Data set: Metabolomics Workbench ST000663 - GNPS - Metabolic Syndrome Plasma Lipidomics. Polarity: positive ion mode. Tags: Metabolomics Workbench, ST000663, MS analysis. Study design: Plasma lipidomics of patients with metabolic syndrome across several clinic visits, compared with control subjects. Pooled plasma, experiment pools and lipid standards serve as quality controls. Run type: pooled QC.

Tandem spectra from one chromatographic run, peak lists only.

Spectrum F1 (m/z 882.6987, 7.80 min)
184.0722  10
824.6429  100
882.6977  15

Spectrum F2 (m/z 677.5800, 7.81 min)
59.0625  20
184.0737  2
579.5193  5
677.5774  100

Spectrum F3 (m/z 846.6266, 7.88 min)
184.0727  3
641.5764  1
663.5598  3
684.6417  1
759.5580  1
786.5511  1
787.5565  19
788.6102  15
843.9835  1
846.6232  100

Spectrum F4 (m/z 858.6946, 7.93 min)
184.0734  12
678.6427  1
696.6567  3
796.5342  2
798.5364  3
798.5620  3
799.5483  1
800.6478  100
858.6959  25

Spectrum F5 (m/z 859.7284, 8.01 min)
125.0013  1
184.0723  32
185.0785  2
465.3420  4
617.5683  2
758.5552  2
797.5394  1
799.5441  2
800.5314  2
800.6094  2
800.6436  1
801.6320  3
801.6745  65
841.7323  1
842.6870  2
859.7183  100

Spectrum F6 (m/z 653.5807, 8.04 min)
59.0647  33
337.2726  42
338.2777  25
355.2973  4
355.3218  32
356.3260  50
539.3940  2
556.4348  5
617.5829  5
617.6005  2
618.5492  45
618.5767  4
635.1016  5
635.6110  51
653.5819  100

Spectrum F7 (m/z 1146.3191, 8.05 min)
221.0845  4
266.9985  4
281.0506  12
297.0813  4
299.0614  4
341.0170  12
355.0684  36
359.0266  3
371.1001  43
415.0357  4
429.0868  38
445.1180  40
503.1049  20
519.1365  11
577.1235  6
651.1403  4
741.1896  3
889.2276  3
1095.2521  6
1111.2820  47
1142.6272  3
1146.3157  100

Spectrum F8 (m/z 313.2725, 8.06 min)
57.0717  2
69.0706  1
71.0914  2
91.0560  30
149.0229  34
205.0892  5
257.2436  4
277.2126  4
295.2300  4
313.2760  100

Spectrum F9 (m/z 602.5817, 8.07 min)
88.1117  3
236.2346  2
252.2742  4
264.2682  44
282.2749  6
301.2647  1
320.2818  3
369.3498  4
567.5287  6
584.5756  9
602.5767  100

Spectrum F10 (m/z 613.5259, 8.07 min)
313.2728  17
314.2760  18
339.2883  16
340.2922  18
577.5176  10
578.5201  100
596.5291  4

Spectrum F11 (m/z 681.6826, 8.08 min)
88.1142  8
264.2753  2
339.2802  4
440.1925  4
495.2538  5
495.2783  3
496.2675  23
496.2967  2
551.3217  9
552.3302  30
576.5623  11
607.3954  6
608.3858  30
664.4542  100
681.6866  19

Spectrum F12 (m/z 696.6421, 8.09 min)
88.1130  3
102.1298  16
321.2081  7
581.5430  100
660.6365  11
661.5401  11
678.6407  31
679.4546  7
696.6359  5

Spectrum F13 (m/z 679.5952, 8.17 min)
59.0636  27
161.1342  1
184.0713  1
564.5389  2
581.5336  2
661.5594  2
668.5861  4
668.5995  3
679.5922  100

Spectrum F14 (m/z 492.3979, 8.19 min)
102.1282  100
163.1180  3
307.1100  29
340.9794  11
363.1654  78
419.2259  30
475.2900  60
492.3919  31

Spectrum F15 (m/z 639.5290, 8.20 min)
246.2271  1
263.2347  2
264.2383  1
264.2736  2
267.2649  1
337.2749  12
338.2755  13
339.2901  6
340.2921  4
341.3042  15
342.3070  15
603.5345  8
604.5322  100
621.5812  1
622.5441  3

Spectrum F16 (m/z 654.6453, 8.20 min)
59.0631  83
59.0684  39
88.1135  5
184.0770  14
266.2783  9
284.3338  18
618.6299  39
636.6243  100
637.2761  67
637.2975  27

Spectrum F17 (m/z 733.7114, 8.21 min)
88.1121  31
184.0736  29
185.0807  11
264.2681  21
313.2597  14
313.2739  14
420.3135  38
592.5952  26
733.7182  100

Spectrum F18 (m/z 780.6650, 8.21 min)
184.0742  8
185.0746  3
264.2672  8
361.2582  5
575.5061  6
597.4707  2
597.4926  5
600.6078  6
618.6289  3
721.4810  25
737.5181  9
745.6094  4
750.6092  3
780.6614  100

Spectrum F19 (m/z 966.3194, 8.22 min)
104.1113  2
223.0612  1
266.9996  1
281.0485  3
340.9989  2
341.0328  5
355.0704  24
371.0984  31
429.0747  9
429.0903  2
429.1116  4
445.1259  22
503.0969  6
889.2383  8
889.2666  3
966.3115  100

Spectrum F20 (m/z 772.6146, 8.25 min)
71.0865  1
184.0727  12
339.2788  2
631.6022  45
770.1280  1
772.6097  100

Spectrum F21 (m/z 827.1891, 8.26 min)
86.0974  2
104.1090  2
125.0045  5
166.0596  2
184.0735  91
392.4010  1
564.4532  5
614.6106  12
654.6070  13
655.6096  13
766.5798  7
778.6081  41
779.5945  1
779.6166  8
779.6376  3
797.6413  10
797.6843  6
808.6995  3
815.7003  100
815.7389  22
816.7045  83
827.1782  30

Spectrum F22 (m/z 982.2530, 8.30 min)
223.0630  1
266.9992  2
281.0499  5
285.0055  1
297.0797  2
299.0594  2
341.0163  5
355.0683  21
359.0272  1
371.0996  23
415.0343  1
429.0869  11
445.1169  16
503.1019  2
519.1357  4
593.1558  1
979.1060  1
982.2504  100

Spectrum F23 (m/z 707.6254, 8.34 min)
59.0654  24
184.0732  100
264.2716  35
309.2051  25
370.3547  14
590.5960  52
647.4871  18

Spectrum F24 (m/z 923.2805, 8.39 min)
147.0658  2
184.0730  7
184.0988  1
268.0129  2
281.0384  2
285.0255  1
355.0558  2
355.0716  6
371.1031  11
372.0991  1
372.1127  6
430.0859  4
445.1260  3
446.1241  7
828.6376  4
828.6660  4
871.1711  5
923.2922  100

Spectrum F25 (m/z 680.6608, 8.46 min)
59.0634  12
264.2689  3
278.2859  1
282.2777  1
296.2930  1
300.2887  1
314.3087  1
332.3197  1
439.2074  1
495.2568  5
551.3245  4
604.5877  1
604.6077  2
607.3890  6
644.6266  2
645.5687  1
662.6397  19
663.4503  23
663.5684  2
670.6035  2
678.5359  1
680.6590  100

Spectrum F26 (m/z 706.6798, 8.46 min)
59.0637  11
264.2664  1
612.6027  1
630.6142  4
630.6455  1
647.5361  1
648.6183  1
704.3932  1
704.4236  1
706.6764  100

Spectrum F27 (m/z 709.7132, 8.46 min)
59.0658  1
88.1139  40
221.1479  1
264.2683  5
282.2808  3
369.3432  2
370.3562  2
586.5638  1
586.5891  2
604.5972  24
622.6077  9
630.6266  2
633.6049  1
707.5143  1
709.7077  100

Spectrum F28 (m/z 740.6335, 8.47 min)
119.0280  22
239.2342  3
264.2643  1
350.3460  26
370.3542  4
467.3692  50
551.4981  12
579.5365  9
599.5082  5
680.5505  4
722.5131  4
740.6287  100

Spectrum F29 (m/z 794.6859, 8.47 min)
173.0873  2
184.0714  20
252.2626  2
264.2668  22
265.2552  1
477.3884  1
494.3823  3
611.4979  5
614.6082  7
614.6241  6
645.6163  3
734.4700  4
735.5529  2
751.5686  4
784.5497  3
794.6763  100

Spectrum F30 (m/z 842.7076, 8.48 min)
116.9702  2
184.0730  55
185.0723  6
195.0362  19
264.2691  4
264.2816  2
351.1324  3
383.3704  9
632.6169  4
644.5914  7
644.6205  32
644.6443  14
646.6373  23
662.6321  19
662.6569  8
670.6017  9
782.6169  24
783.6547  4
784.5794  4
824.6229  2
824.6866  100
825.6586  4

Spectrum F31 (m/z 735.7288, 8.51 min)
88.1137  29
184.0733  3
264.2694  6
282.2836  2
419.3047  1
437.3072  2
497.3460  1
604.5779  1
604.6053  2
612.5982  1
612.6196  1
628.6024  1
630.6174  24
648.6281  9
670.3511  1
675.5829  1
687.5093  1
717.5342  1
733.1961  1
733.3721  1
735.7260  100

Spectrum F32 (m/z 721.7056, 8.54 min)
59.0648  3
184.0692  2
184.0810  2
264.2689  28
313.1376  2
314.1525  2
323.2275  2
404.2997  3
404.3224  6
405.3232  11
422.3289  6
574.5676  4
580.5390  7
586.5936  3
604.6006  100
612.6076  3
622.6093  31
630.6149  22
648.6262  16
661.5091  10
686.5811  5
721.7040  21

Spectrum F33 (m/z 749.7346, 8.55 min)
102.1288  66
184.0735  13
264.2663  10
265.2755  4
342.0870  3
422.3259  2
430.3183  4
430.3445  5
430.3599  5
431.3457  7
432.3590  2
630.6141  10
631.6050  6
632.6187  26
648.6315  8
649.6437  12
650.6357  13
689.5463  15
690.6456  6
714.5547  4
731.6170  4
749.7341  100

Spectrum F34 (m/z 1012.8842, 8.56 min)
184.0721  1
264.2687  8
337.2776  2
574.5898  2
586.5908  6
604.5973  100
622.6089  49
731.4972  2
952.6656  1
995.8044  1

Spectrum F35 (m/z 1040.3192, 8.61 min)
221.0851  1
264.2683  2
266.9932  1
281.0505  6
341.0167  4
355.0696  17
371.1011  12
413.2612  1
415.0377  1
429.0872  16
445.1189  8
503.1043  9
519.1412  1
613.6049  1
630.6146  17
631.6170  28
648.6234  8
649.6288  13
947.2178  1
963.2441  14
979.7100  1
1040.3302  100

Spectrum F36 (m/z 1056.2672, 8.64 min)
223.0632  1
266.9976  1
281.0497  4
297.0809  1
299.0602  1
341.0162  5
355.0683  18
359.0270  1
371.0999  22
415.0340  1
429.0863  11
445.1175  15
503.1074  2
519.1364  3
593.1543  1
1052.8752  1
1056.2706  100

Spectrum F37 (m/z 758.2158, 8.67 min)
147.0678  1
149.0461  1
184.0720  2
221.0849  3
225.0275  1
281.0500  13
295.1096  1
299.0623  2
326.9664  2
341.0171  8
355.0691  6
369.1165  1
400.9790  1
415.0334  7
429.0665  1
429.0885  8
503.1072  14
519.1314  1
563.0701  2
636.6365  1
728.0880  1
758.2166  100

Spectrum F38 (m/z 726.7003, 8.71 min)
59.0638  12
88.1144  8
89.1147  2
165.0912  11
264.2624  2
337.2763  3
427.3491  3
543.5069  2
551.5266  2
557.5272  6
611.5283  2
619.6335  7
620.6255  2
621.6361  2
621.6561  2
668.6579  3
672.6550  2
691.6525  5
708.6586  3
709.5117  3
709.6101  41
726.7059  100

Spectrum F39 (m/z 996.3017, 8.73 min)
281.0488  7
297.0756  1
299.0602  4
341.0191  5
355.0665  33
371.0945  30
429.0836  18
429.1190  3
445.1159  17
445.1314  7
503.0907  2
978.7132  3
996.2980  100

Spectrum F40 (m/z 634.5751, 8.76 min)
59.0636  6
81.0691  11
88.1113  16
133.0806  33
149.0140  10
177.1189  16
554.4390  49
616.6206  31
617.4239  100
634.5806  42

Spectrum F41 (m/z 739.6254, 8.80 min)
59.0646  5
102.1295  5
103.1358  1
184.0693  1
264.2647  2
264.2715  1
348.3221  1
349.3258  1
413.2805  1
440.3725  1
455.3525  1
618.6209  11
619.6160  4
619.6347  1
703.6841  1
704.5842  5
721.5965  2
721.6553  1
722.5768  3
739.6302  100

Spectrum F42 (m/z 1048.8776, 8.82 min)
184.0721  3
282.2847  1
308.2896  3
310.3070  3
310.3195  4
311.3080  2
324.3362  2
383.3198  1
413.2598  10
610.5146  4
623.5245  2
624.5434  3
656.5759  3
657.5746  3
657.6463  4
658.6090  100
902.7097  2
988.6688  2
995.6245  2
1031.7986  9
1031.8269  6
1048.8807  42

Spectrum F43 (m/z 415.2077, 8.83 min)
88.1180  8
155.0680  3
256.9617  10
303.0884  15
415.2086  100

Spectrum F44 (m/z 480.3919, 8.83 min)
88.1125  100
89.1163  32
90.1203  4
102.1292  4
127.0738  4
149.0442  5
174.1327  3
223.0588  16
223.0802  4
223.0950  4
281.0479  18
297.0733  8
355.0686  6
372.9790  13
375.9478  6
445.1158  7
445.3599  8
462.2375  3
463.1397  20
463.2096  5
463.3814  14
480.3957  45

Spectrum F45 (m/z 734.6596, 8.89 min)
59.0604  1
184.0728  11
327.0751  1
369.3508  3
369.3729  2
627.2634  3
699.6243  1
734.6580  100

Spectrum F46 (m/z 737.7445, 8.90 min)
88.1135  29
264.2694  4
278.2836  1
579.5115  1
614.6216  2
620.6246  1
632.6294  21
633.6224  1
638.6380  1
650.6392  7
720.5120  1
720.5852  2
735.4578  1
737.7425  100

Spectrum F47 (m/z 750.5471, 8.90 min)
88.1140  15
163.0737  4
433.3517  5
632.6422  4
633.6259  4
750.5519  100

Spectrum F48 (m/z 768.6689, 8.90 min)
88.1113  43
119.0274  60
125.0030  9
184.0732  96
282.2797  17
310.3095  40
361.2635  8
361.2849  8
389.3049  39
467.3723  62
579.5234  69
589.3769  40
627.5122  67
627.5345  100
633.6697  98
708.5813  66

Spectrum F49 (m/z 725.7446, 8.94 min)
76.0785  14
88.1122  45
164.1587  8
231.2137  7
335.2199  14
337.2799  6
370.3657  9
407.3629  16
432.3449  10
433.3636  5
450.3686  28
451.3635  7
632.6093  12
632.6378  20
634.6372  78
638.6625  45
652.6522  27
688.9443  12
690.5903  41
690.6698  16
708.5051  45
725.7402  100

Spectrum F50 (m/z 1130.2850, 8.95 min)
223.0630  1
266.9990  1
281.0497  3
297.0823  1
299.0602  1
341.0179  4
355.0692  14
359.0295  1
371.1002  21
415.0374  1
429.0870  10
445.1190  15
503.1049  2
519.1375  3
593.1550  1
1130.2894  100

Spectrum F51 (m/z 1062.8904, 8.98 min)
184.0692  1
308.2972  2
310.3086  5
311.3032  1
311.3146  1
413.2645  12
637.5545  1
638.5562  3
640.5756  3
672.6226  100
738.0902  2
777.5536  2
974.8057  1
974.8461  1
975.8138  4
1045.8309  12
1045.8606  2
1062.8959  46

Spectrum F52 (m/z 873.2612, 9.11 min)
59.0623  12
184.0713  34
409.3930  7
559.5018  3
575.4988  2
577.4998  4
785.5816  14
786.5875  24
837.7465  21
855.6924  15
855.7441  2
873.2618  100

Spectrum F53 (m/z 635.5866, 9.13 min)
247.2025  4
263.2360  43
266.2818  18
337.2704  100
617.5798  63
617.6305  10
618.3859  49
618.4350  35

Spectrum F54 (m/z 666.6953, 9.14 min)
253.2688  1
264.2683  15
265.2718  19
266.2745  7
278.2834  1
279.2879  3
282.2779  2
283.2806  3
292.3000  1
293.3011  2
368.3335  1
369.3417  1
618.6393  3
630.6375  11
646.6450  2
647.6522  4
648.6544  100

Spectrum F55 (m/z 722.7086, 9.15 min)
59.0634  12
121.1025  4
149.1342  5
173.1330  6
187.1464  4
269.2277  4
283.2414  4
297.2540  7
299.2747  4
369.3510  33
407.3659  66
421.3224  5
423.3620  5
425.3707  9
581.5319  5
687.6062  56
704.6683  4
705.4707  4
705.5169  11
705.6221  6
718.6569  5
722.7059  100

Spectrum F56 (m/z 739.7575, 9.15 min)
59.0644  2
88.1147  30
349.3263  9
634.6423  32
652.6682  6
703.5850  53
704.5579  40
704.5897  7
704.6271  7
722.5865  20
722.6937  7
739.7486  55
739.7680  100

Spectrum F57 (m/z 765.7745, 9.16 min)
60.0818  1
88.1139  3
102.1290  52
103.1333  2
319.1931  3
369.3463  3
418.3396  2
446.3685  8
464.3726  2
579.5421  3
580.5303  16
646.6401  13
697.7023  3
705.5399  15
721.5219  1
765.7780  100

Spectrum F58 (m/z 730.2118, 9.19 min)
147.0626  3
207.0298  17
221.0770  10
223.0619  68
225.0405  15
266.9949  17
281.0490  54
297.0804  26
299.0577  10
338.2722  1
341.0156  36
355.0671  86
355.0936  3
359.0305  12
371.0990  100
415.0328  6
429.0877  21
445.1258  80
475.0041  5
503.1083  19
712.6890  4
730.2164  59

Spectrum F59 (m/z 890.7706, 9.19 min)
261.2195  2
317.2387  2
339.2972  3
573.4871  31
575.4969  35
575.5488  1
577.5220  8
591.4748  2
591.5040  1
599.4969  22
601.5115  25
617.5190  6
808.5753  2
828.5443  5
832.7097  2
837.7289  7
854.7209  1
855.7380  100
872.7449  2
873.6413  2
873.7437  16
890.7683  92

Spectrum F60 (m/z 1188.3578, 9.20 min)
59.0607  1
221.0839  2
281.0500  5
299.0549  1
341.0201  3
355.0713  13
355.0915  1
369.3616  1
371.1008  7
371.1193  2
429.0881  12
445.1266  4
503.1030  4
519.1495  1
635.5289  1
647.6509  1
651.1235  7
873.2034  2
1111.2416  1
1111.2893  14
1111.3384  1
1188.3647  100
